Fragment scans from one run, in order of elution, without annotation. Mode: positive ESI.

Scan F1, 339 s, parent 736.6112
144.080:2 236.133:13 237.137:2 456.365:5 474.374:40 475.378:11 476.375:2 480.364:5 498.377:15 499.380:4 599.504:7 600.509:2 736.610:100

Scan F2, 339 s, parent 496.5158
72.050:4 406.397:25 407.405:5 408.414:100 409.418:37 410.419:4 425.441:7 477.474:10 479.490:36 480.494:14 494.500:12 496.516:37

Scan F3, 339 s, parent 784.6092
184.054:100 185.058:5 207.980:6 697.540:31 698.541:13 710.570:4 782.573:9 784.610:21

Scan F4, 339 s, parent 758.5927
184.055:14 236.134:26 480.362:10 482.382:12 498.377:38 500.392:73 501.396:18 575.502:98 576.506:39 671.523:100 672.527:47 673.529:12 684.555:16 758.592:65

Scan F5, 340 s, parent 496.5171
72.050:5 406.398:20 407.401:5 408.413:100 409.417:34 410.421:5 425.442:6 477.473:7 479.490:33 480.492:13 494.499:9 496.515:29

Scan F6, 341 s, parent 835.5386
184.054:12 239.223:4 263.220:8 575.503:100 576.506:44 577.512:12

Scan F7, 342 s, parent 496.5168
72.049:5 406.399:17 407.399:6 408.414:100 409.417:35 410.421:4 425.446:5 477.474:7 479.489:38 480.492:12 494.500:11 496.516:31

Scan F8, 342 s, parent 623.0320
289.931:5 331.944:10 351.949:6 393.964:15 413.972:6 415.966:11 455.985:14 457.983:5 475.991:18 477.987:26 540.004:81 541.009:8 558.015:26 623.032:100

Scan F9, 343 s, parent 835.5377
184.055:19 239.221:5 263.223:6 575.503:100 576.505:40 577.507:7

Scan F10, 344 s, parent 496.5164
72.049:5 406.397:15 408.414:100 409.417:30 410.423:4 425.438:7 477.474:6 479.489:34 480.494:13 494.501:8 496.516:31

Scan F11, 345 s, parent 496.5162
72.049:5 406.398:14 407.400:4 408.413:100 409.418:29 425.439:7 477.473:8 479.488:32 480.493:12 494.500:8 496.515:30

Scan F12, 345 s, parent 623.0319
331.944:8 351.950:6 393.964:19 413.970:12 415.966:17 455.982:13 457.977:5 475.988:15 477.986:25 478.988:4 540.003:87 541.007:7 558.014:27 623.031:100

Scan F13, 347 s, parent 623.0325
331.944:10 351.951:8 353.950:6 393.963:22 413.971:12 415.965:12 455.981:18 457.981:5 475.989:22 477.984:44 540.004:98 541.002:10 558.015:30 623.032:100

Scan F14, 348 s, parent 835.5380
95.057:4 184.054:22 239.220:6 263.223:7 313.268:4 575.502:100 576.507:51 577.511:12

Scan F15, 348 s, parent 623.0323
289.931:6 331.943:11 351.951:8 393.962:19 395.961:5 413.971:14 415.965:12 455.982:21 475.990:17 477.986:34 540.004:87 541.007:8 558.013:30 623.032:100

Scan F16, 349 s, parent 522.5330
434.430:100 435.432:32 451.453:8 505.505:38 506.508:17 522.532:40

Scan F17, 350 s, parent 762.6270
236.134:13 480.364:5 482.379:5 498.375:16 499.379:5 500.391:37 501.395:10 575.502:21 576.507:8 672.527:10 673.531:3 759.598:6 760.608:3 762.627:100

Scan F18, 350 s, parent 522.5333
434.429:100 435.433:37 451.458:9 505.505:43 506.506:15 522.532:47

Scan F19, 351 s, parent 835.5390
184.054:17 239.220:6 263.223:4 313.261:5 575.501:100 576.505:38 577.511:13

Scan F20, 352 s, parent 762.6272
236.134:12 480.364:5 482.379:5 498.374:15 499.381:5 500.391:32 501.395:10 575.502:19 576.505:9 672.526:9 673.529:2 759.594:7 760.602:3 762.627:100

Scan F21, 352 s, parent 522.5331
434.430:100 435.434:31 436.437:5 451.455:7 505.505:41 506.511:18 522.533:43

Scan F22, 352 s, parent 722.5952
120.941:14 130.062:38 222.117:18 460.357:50 461.363:14 484.361:32 485.360:11 599.502:41 600.501:16 621.483:59 622.488:35 623.490:11 719.464:19 722.592:100

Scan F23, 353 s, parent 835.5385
184.054:16 239.225:4 575.502:100 576.506:37 577.509:14

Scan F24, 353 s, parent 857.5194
184.054:15 283.006:100 284.010:7 575.502:18 576.507:5 597.478:5 601.514:5 857.520:21

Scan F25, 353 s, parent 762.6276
236.134:12 480.364:5 482.380:5 498.375:19 499.379:5 500.392:35 501.394:11 575.503:20 576.504:8 671.521:3 672.527:10 759.597:6 760.607:3 762.628:100

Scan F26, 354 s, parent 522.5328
434.430:100 435.433:34 436.437:5 451.456:8 505.506:42 506.511:18 522.531:40

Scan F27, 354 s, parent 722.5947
84.052:10 120.941:11 130.062:23 222.115:15 460.358:50 461.362:12 484.359:19 599.503:23 600.504:11 621.485:46 622.488:24 719.472:18 720.463:9 722.595:100

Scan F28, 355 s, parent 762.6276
236.134:15 480.365:5 482.380:5 498.378:16 499.378:6 500.391:34 501.397:11 575.501:20 576.505:8 672.526:8 673.530:3 759.598:6 760.608:3 762.627:100

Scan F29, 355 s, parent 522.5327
434.430:100 435.433:35 436.437:4 451.455:8 505.506:34 506.511:12 522.534:39

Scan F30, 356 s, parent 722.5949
84.051:11 120.940:13 130.062:31 222.117:16 460.361:42 461.361:14 484.358:21 599.503:27 600.506:20 621.484:44 622.488:24 719.466:14 720.471:11 722.596:100

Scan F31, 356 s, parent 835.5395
95.058:5 184.053:17 239.220:7 263.224:8 575.502:100 576.506:46 577.517:7

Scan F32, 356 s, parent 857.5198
184.054:17 283.006:100 284.010:5 575.502:15 576.506:7 577.501:4 597.489:5 598.493:5 601.509:5 857.521:22

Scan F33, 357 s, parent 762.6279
236.134:13 480.364:5 482.379:5 498.376:19 499.379:6 500.391:34 501.395:12 502.399:2 575.502:16 576.506:8 672.527:10 759.597:7 760.602:4 762.627:100

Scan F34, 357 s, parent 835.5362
97.073:4 109.074:4 184.053:22 239.223:4 313.258:5 575.504:100 576.507:47 577.506:12

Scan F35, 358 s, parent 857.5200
184.055:18 283.006:100 284.013:14 575.506:26 576.505:10 597.482:6 598.488:6 601.521:7 602.525:4 763.425:4 857.523:32

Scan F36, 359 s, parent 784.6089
184.054:100 185.057:7 207.981:7 697.539:54 698.542:28 699.547:6 710.572:7 782.571:7 784.609:40

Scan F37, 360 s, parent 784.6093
184.054:100 185.057:6 207.981:7 697.539:53 698.544:28 699.547:5 710.573:8 711.577:4 782.571:7 784.609:39

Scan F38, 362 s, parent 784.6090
184.054:100 185.058:6 207.981:8 697.540:62 698.544:32 699.547:8 710.572:10 711.576:5 782.574:8 784.609:47

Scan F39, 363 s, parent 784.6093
184.054:100 185.058:7 207.981:7 697.540:59 698.544:29 699.548:6 710.569:9 711.576:5 782.575:7 784.608:42

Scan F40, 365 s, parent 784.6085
184.054:100 185.059:5 207.981:7 697.540:64 698.544:32 699.549:8 710.571:8 711.572:5 782.574:6 784.609:41

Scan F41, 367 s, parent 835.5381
184.054:23 263.227:6 575.501:100 576.505:48 577.511:13

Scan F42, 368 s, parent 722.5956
84.051:13 120.939:8 130.062:37 222.117:27 460.357:50 461.361:12 484.360:27 599.504:22 600.506:11 621.486:32 622.488:16 719.461:12 720.469:8 722.595:100

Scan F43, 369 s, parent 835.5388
184.053:31 239.222:11 263.220:7 575.504:100 576.507:43 577.509:14

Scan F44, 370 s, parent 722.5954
84.052:13 120.941:10 130.062:35 222.118:24 460.358:48 461.361:14 484.359:26 599.502:21 600.506:12 621.485:26 622.489:17 676.591:9 719.465:10 722.596:100

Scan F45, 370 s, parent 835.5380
123.092:4 184.055:29 239.224:10 263.222:6 264.008:5 461.206:4 575.504:100 576.505:44 577.508:13 655.505:4 762.632:6

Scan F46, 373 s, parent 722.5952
84.051:11 130.062:38 222.117:18 460.359:51 461.361:13 484.360:28 599.503:19 600.505:8 621.484:28 622.491:12 676.589:7 719.463:9 720.470:7 722.595:100

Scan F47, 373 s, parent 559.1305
127.009:3 184.057:2 223.053:5 225.038:5 235.110:2 236.131:3 266.989:3 286.995:7 288.000:3 357.056:9 358.060:3 374.088:3 559.129:100

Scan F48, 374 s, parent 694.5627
95.058:9 158.059:5 194.085:10 263.223:17 337.264:19 364.278:13 432.326:11 456.327:6 575.502:6 597.481:9 599.503:100 600.506:28 601.511:7 694.564:7

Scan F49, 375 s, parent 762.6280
236.134:12 480.366:4 482.380:6 498.377:17 499.378:5 500.392:34 501.395:11 575.503:10 576.506:4 671.525:2 672.526:7 759.597:5 760.604:3 762.628:100

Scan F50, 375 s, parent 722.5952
84.051:9 130.062:26 222.118:18 460.360:47 461.363:13 484.360:24 485.366:8 599.503:16 600.507:7 621.485:23 622.488:16 676.588:7 719.463:10 722.596:100

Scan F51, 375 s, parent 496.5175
406.398:9 407.404:5 408.414:100 409.416:35 410.418:4 425.439:4 477.475:8 479.490:30 480.492:14 494.498:6 496.516:33

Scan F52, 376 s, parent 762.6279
236.134:14 480.365:5 482.380:5 498.376:18 499.379:5 500.391:34 501.395:11 502.399:2 575.502:10 576.505:5 672.527:6 759.596:4 760.606:2 762.627:100

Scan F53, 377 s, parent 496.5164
236.134:7 406.399:12 408.413:100 409.416:30 410.418:5 425.445:6 477.474:7 479.489:35 480.492:10 494.501:5 496.517:33

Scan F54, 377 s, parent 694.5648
95.056:7 109.074:7 158.057:6 194.084:11 263.223:19 337.264:16 340.275:11 364.276:13 432.323:9 575.505:7 597.484:6 599.501:100 600.506:32 694.563:8

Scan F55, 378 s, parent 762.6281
236.134:12 480.365:4 482.381:5 498.376:17 499.380:5 500.392:34 501.396:11 502.399:2 575.503:9 576.507:4 672.528:6 759.597:4 760.605:2 762.627:100

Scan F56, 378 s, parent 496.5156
72.050:5 236.136:5 406.399:15 407.403:5 408.414:100 409.417:27 410.428:4 425.446:7 477.473:5 479.488:27 480.493:10 494.501:9 496.516:32

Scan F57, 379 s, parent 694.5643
81.040:6 95.058:8 158.060:8 194.084:11 263.224:23 337.262:19 340.278:9 364.275:12 432.327:10 575.502:9 597.485:8 599.503:100 600.506:33 694.561:7

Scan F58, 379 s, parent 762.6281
236.134:13 480.365:5 482.381:6 498.376:18 499.380:5 500.392:35 501.396:10 502.399:2 575.502:9 576.507:4 672.528:6 759.596:4 760.607:3 762.628:100

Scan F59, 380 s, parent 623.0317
289.933:4 331.943:10 351.949:5 393.964:19 413.972:14 415.968:13 455.984:15 457.981:6 475.992:19 477.987:29 540.005:76 541.005:9 558.015:28 623.033:100

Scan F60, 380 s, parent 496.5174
72.049:5 236.134:6 406.399:17 408.413:100 409.418:37 410.420:5 425.440:7 477.471:5 479.489:40 480.491:10 494.500:9 496.516:37

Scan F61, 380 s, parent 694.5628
95.058:9 158.059:9 194.085:11 245.212:7 263.223:19 337.263:16 340.276:9 364.275:12 432.328:10 575.506:7 597.485:12 599.503:100 600.507:30 694.563:8

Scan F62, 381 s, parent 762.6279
236.134:12 480.365:4 482.381:5 498.376:15 499.379:5 500.392:34 501.395:9 502.399:2 575.501:9 576.506:4 672.528:6 759.597:4 760.606:2 762.628:100

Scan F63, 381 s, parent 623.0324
289.934:5 331.943:6 351.948:5 393.962:17 413.969:13 415.966:10 455.983:13 457.979:5 475.992:17 477.984:28 540.004:81 541.008:8 558.014:28 623.032:100

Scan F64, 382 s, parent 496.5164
236.133:5 406.398:15 407.397:6 408.413:100 409.417:30 425.438:6 477.477:5 479.491:36 480.491:10 494.496:10 496.516:34

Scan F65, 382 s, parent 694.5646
81.040:10 95.057:7 123.093:8 158.058:7 194.083:9 263.222:19 337.265:19 364.276:12 432.325:11 575.502:10 597.485:9 599.502:100 600.501:29 694.565:7

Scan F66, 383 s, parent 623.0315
289.932:7 331.943:10 351.951:7 393.963:19 413.974:11 415.965:12 455.981:19 457.977:6 475.989:18 477.984:41 540.003:90 541.008:11 558.014:27 623.032:100

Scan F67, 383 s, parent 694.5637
95.057:9 109.074:7 123.092:8 194.084:14 263.223:21 337.263:17 340.276:9 364.278:12 432.324:10 575.510:6 597.487:8 599.501:100 600.506:28 694.560:9

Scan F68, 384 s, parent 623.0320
331.943:11 351.950:6 352.936:5 373.953:7 393.965:21 413.970:14 415.966:12 455.983:18 475.988:17 477.986:31 540.003:100 541.006:11 558.014:27 623.032:100

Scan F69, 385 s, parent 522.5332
72.050:5 434.429:100 435.432:38 436.433:7 451.455:9 505.508:39 506.506:18 522.532:42

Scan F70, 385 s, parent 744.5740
124.912:8 184.054:58 461.201:41 462.203:13 484.364:11 486.379:10 600.507:27 601.516:38 602.522:17 603.529:12 671.525:17 741.446:100 742.448:55 744.578:82

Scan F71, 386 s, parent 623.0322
331.944:14 351.950:11 393.964:23 395.961:7 413.970:15 415.967:15 455.982:20 457.976:6 475.990:23 477.986:37 540.003:100 541.007:13 558.016:32 623.033:100

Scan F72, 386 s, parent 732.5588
144.078:5 184.054:65 236.135:28 456.364:12 474.375:100 475.379:21 480.365:12 498.376:40 499.377:8 732.568:5

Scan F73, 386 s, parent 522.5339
72.049:5 434.432:100 435.435:29 451.460:9 505.506:42 506.514:16 522.532:49

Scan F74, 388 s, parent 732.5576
144.079:6 184.054:67 185.057:4 236.135:35 456.364:15 474.375:100 475.377:18 480.365:12 498.376:39 499.379:7 575.501:4 732.561:5

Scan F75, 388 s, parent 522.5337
184.053:6 433.302:5 434.430:100 435.434:30 451.452:5 505.504:40 506.509:18 522.531:38

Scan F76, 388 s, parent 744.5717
184.054:40 461.199:45 462.206:9 484.362:13 486.380:11 600.506:16 601.513:38 602.525:12 603.533:33 604.537:15 672.538:9 741.447:93 742.451:40 744.577:100

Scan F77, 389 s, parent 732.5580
144.081:4 184.054:79 185.058:6 236.134:35 456.363:16 474.376:100 475.378:22 480.365:12 498.376:42 499.380:8 732.567:7

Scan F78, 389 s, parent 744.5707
130.061:15 184.054:41 461.198:38 462.203:11 486.375:15 561.487:13 600.506:19 601.514:35 603.534:40 604.537:22 671.526:16 741.446:81 742.451:45 744.577:100

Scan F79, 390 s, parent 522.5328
184.055:7 434.366:4 434.429:100 435.433:43 436.434:6 451.457:12 505.508:53 506.509:29 522.534:46

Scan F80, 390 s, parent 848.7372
184.053:12 236.134:11 263.222:5 480.366:7 496.360:5 575.499:6 584.496:12 586.504:12 784.606:8 830.699:29 831.696:20 832.705:5 846.717:52 848.741:100

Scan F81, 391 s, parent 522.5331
72.051:6 184.053:5 434.431:100 435.433:37 451.461:7 505.507:46 506.509:20 522.535:44

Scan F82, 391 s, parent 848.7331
184.053:11 236.136:9 498.377:11 500.389:6 575.509:9 584.488:16 585.495:5 586.505:14 587.505:9 784.606:6 830.691:36 831.696:18 846.722:39 848.739:100

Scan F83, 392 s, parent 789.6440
184.053:42 236.135:18 498.376:25 526.407:48 527.411:12 698.542:66 699.548:100 700.550:20 712.575:14 736.612:16 785.610:13 786.617:67 787.618:18 789.646:69

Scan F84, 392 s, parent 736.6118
144.079:2 184.054:8 236.134:15 237.137:2 456.364:6 457.368:2 474.375:41 475.379:12 476.379:2 480.365:4 498.376:16 499.379:5 736.612:100

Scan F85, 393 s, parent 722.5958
84.051:7 130.062:27 222.117:18 460.358:48 461.361:12 484.360:24 485.364:7 578.521:5 599.502:9 600.507:8 621.484:13 622.488:8 676.589:6 722.595:100

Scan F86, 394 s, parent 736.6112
144.079:2 184.054:7 236.134:14 456.365:5 457.367:2 474.375:38 475.378:10 476.381:2 480.365:5 498.376:15 499.379:5 736.611:100

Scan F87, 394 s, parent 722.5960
84.052:8 130.062:26 222.118:17 460.359:46 461.361:14 484.360:25 485.363:6 578.522:6 599.501:9 600.508:6 621.485:11 622.488:7 676.588:7 722.595:100

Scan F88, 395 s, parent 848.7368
184.054:11 498.374:8 570.471:5 575.504:8 584.486:13 585.491:7 586.502:15 717.447:10 784.611:5 830.691:26 831.692:17 832.701:7 846.721:46 848.741:100

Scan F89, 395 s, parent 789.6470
184.055:67 236.134:30 498.375:28 526.407:59 599.503:18 601.520:15 698.544:65 699.547:100 700.547:22 736.614:20 785.613:23 786.617:94 787.619:20 789.646:81

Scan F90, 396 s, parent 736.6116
144.079:3 184.054:6 236.134:13 456.363:6 474.375:37 475.379:11 476.381:2 480.365:5 481.366:2 498.377:15 499.379:5 736.611:100

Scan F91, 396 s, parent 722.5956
84.052:9 130.062:29 222.117:20 460.359:46 461.362:13 484.360:25 485.363:8 578.521:6 599.501:11 600.505:5 621.486:15 622.488:7 676.589:8 722.595:100

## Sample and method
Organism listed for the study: Several mushrooms species
Instrument: impact HD
Study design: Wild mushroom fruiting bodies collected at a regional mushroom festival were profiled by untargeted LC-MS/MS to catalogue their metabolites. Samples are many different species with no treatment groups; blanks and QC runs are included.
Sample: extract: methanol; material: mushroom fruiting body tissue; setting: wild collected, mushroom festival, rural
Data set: Mount Pisgah Mushrooms 2019 Samples
